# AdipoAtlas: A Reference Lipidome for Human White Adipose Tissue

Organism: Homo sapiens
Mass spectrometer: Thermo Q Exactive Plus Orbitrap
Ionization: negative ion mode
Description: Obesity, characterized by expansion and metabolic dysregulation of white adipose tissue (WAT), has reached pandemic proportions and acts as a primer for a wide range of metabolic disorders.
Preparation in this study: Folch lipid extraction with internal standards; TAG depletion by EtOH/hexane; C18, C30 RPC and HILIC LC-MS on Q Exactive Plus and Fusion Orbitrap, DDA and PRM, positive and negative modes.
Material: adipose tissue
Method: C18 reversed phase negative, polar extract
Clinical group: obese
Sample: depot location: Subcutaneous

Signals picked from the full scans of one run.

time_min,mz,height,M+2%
11.01,167.837,4.0e4,-
11.02,326.904,3.9e4,-
11.03,160.976,9.0e4,-
11.05,588.837,6.0e4,-
11.05,469.913,4.5e4,-
11.05,380.923,3.1e4,-
11.06,493.353,8.3e4,-
11.06,444.891,5.8e4,-
11.06,401.925,5.5e4,-
11.06,463.896,4.2e4,-
11.09,170.833,5.4e4,-
11.12,160.976,9.9e4,-
11.13,372.901,1.6e5,-
11.13,394.891,9.8e4,-
11.13,539.359,5.1e4,-
11.13,498.847,4.3e4,-
11.18,216.937,6.4e4,-
11.21,502.411,9.4e4,-
11.25,443.247,3.6e4,-
11.26,284.925,5.0e4,-
11.26,160.976,9.7e4,-
11.30,216.937,6.4e4,-
11.31,230.900,3.5e4,-
11.33,160.976,9.3e4,-
11.37,216.937,7.0e4,-
11.38,442.894,1.7e5,-
11.38,197.963,7.9e4,-
11.38,989.599,3.6e4,-
11.39,191.946,1.2e5,-
11.41,236.759,4.6e4,-
11.42,160.976,9.3e4,-
11.42,379.922,7.1e4,-
11.43,479.320,8.0e4,-
11.43,259.934,6.5e4,-
11.43,509.330,5.1e4,-
11.45,216.937,6.7e4,-
11.45,537.900,3.6e4,-
11.45,364.878,4.5e4,-
11.46,356.924,6.2e4,-
11.48,448.850,3.2e4,-
11.50,119.947,9.7e4,-
11.50,666.842,4.8e4,-
11.51,248.900,1.1e5,-
11.51,160.976,8.9e4,-
11.51,447.909,5.2e4,-
11.52,362.941,3.8e5,-
11.52,218.934,3.4e4,-
11.52,322.893,3.1e4,-
11.52,396.891,4.9e4,-
11.52,566.834,4.0e4,-
11.52,295.954,3.7e4,-
11.53,288.936,1.3e5,-
11.53,512.878,4.3e4,-
11.53,168.836,3.6e4,-
11.56,230.766,1.6e5,-
11.58,232.764,1.7e5,-
11.58,298.887,5.2e4,-
11.58,232.915,1.5e5,-
11.58,376.903,7.0e4,-
11.58,708.826,3.9e4,-
11.59,566.903,5.8e4,-
11.59,395.908,5.4e4,-
11.59,628.874,4.0e4,-
11.59,432.865,3.7e4,-
11.59,458.868,3.7e4,-
11.61,504.864,1.3e5,-
11.61,578.869,8.9e4,-
11.61,327.921,5.1e4,-
11.62,310.931,8.6e5,-
11.62,158.978,6.7e5,-
11.62,308.916,1.2e5,-
11.62,234.761,1.2e5,-
11.62,530.867,8.0e4,-
11.62,235.926,7.1e4,-
11.62,402.885,6.4e4,-
11.62,228.903,5.1e4,-
11.62,430.860,4.0e4,-
11.65,352.912,7.7e4,-
11.65,216.937,6.7e4,-
11.65,296.951,4.8e4,-
11.65,225.897,3.7e4,-
11.66,296.890,7.7e4,-
11.66,148.950,6.6e4,-
11.67,239.949,4.0e4,-
11.67,574.848,3.3e4,-
11.68,121.944,3.8e4,-
11.68,328.904,3.5e4,-
11.70,160.976,9.8e4,-
11.71,572.851,9.8e4,-
11.71,333.938,9.3e4,-
11.71,646.856,4.8e4,-
11.72,146.966,1.4e5,-
11.73,368.889,2.2e5,-
11.73,160.976,8.0e4,-
11.73,216.937,6.8e4,-
11.73,234.912,5.4e4,-
11.75,378.918,1.0e6,-
11.75,310.931,8.8e5,-
11.75,265.951,5.5e4,-
11.76,520.910,3.2e5,-
